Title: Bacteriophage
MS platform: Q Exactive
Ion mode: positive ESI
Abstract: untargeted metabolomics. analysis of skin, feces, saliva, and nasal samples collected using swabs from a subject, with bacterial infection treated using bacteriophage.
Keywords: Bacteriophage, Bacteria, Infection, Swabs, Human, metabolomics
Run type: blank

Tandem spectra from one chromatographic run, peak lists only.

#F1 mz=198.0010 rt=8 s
Main peaks [> 10 %]: 174.985 198.000
Other peaks [≤ 10 %]: 56.265 68.704 93.284 95.852 130.060 164.692

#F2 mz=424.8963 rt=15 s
Main peaks [> 10 %]: 90.977 220.935 288.922
Other peaks [≤ 10 %]: 158.965 174.095 280.135

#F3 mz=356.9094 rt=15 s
Main peaks [> 10 %]: 90.977 220.934 288.921
Other peaks [≤ 10 %]: 51.826 53.368 72.672 88.249 144.648 148.489 242.718

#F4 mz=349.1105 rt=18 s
Main peaks [> 10 %]: 164.920 349.111
Other peaks [≤ 10 %]: 55.031 68.072 69.982 70.077 111.951 203.052 340.116

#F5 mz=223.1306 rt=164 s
Main peaks [> 10 %]: 176.981 199.997 223.131
Other peaks [≤ 10 %]: 68.889 105.005 161.061 194.991 211.154 212.821

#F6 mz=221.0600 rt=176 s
Main peaks [> 10 %]: 157.018 175.028 193.038
Other peaks [≤ 10 %]: 56.965 77.054 90.977 149.060 174.986 198.044

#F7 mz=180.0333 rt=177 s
Main peaks [> 10 %]: 56.965 116.002 174.985 175.028
Other peaks [≤ 10 %]: 76.022 76.879 134.013 140.050 157.017

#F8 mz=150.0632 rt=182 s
Main peaks [> 10 %]: 105.034 106.037 150.063
Other peaks [≤ 10 %]: 96.052

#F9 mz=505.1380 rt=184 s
Main peaks [> 10 %]: 197.012 215.023 267.054 285.065 295.049 313.060
Other peaks [≤ 10 %]: 163.028 179.002 290.071 459.133

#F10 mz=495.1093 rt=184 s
Main peaks [> 10 %]: 197.013 215.023 267.055 285.020 285.065 303.031 459.136
Other peaks [≤ 10 %]: 163.028 311.082 351.687

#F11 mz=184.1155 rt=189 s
Main peaks [> 10 %]: 61.011 77.006 79.021 81.070 84.960 93.037 95.016 161.099
Other peaks [≤ 10 %]: 88.932 184.114

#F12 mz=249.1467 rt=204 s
Main peaks [> 10 %]: 161.094 197.012 215.023 226.954 249.146
Other peaks [≤ 10 %]: 56.965 76.095 111.042 203.939 208.945

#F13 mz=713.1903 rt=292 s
Main peaks [> 10 %]: 149.060 197.012 215.023 267.055 371.080 399.076 417.085
Other peaks [≤ 10 %]: 105.034 179.002 285.066

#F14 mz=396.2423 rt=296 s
Main peaks [> 10 %]: 337.206 355.216 373.227
Other peaks [≤ 10 %]: 53.941 88.999 191.045 239.048 249.099 391.234 396.242

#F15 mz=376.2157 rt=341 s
Main peaks [> 10 %]: 335.189 353.200 371.211
Other peaks [≤ 10 %]: 94.937 252.778

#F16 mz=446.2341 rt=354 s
Main peaks [> 10 %]: 179.068 259.035 316.102 390.173 446.237
Other peaks [≤ 10 %]: 180.072 260.037 315.099 344.169 389.168

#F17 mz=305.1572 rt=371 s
Main peaks [> 10 %]: 90.977 305.158
Other peaks [≤ 10 %]: 168.133

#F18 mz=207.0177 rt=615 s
Main peaks [> 10 %]: 115.964 133.975 184.002
Other peaks [≤ 10 %]: 116.972 156.991 165.991
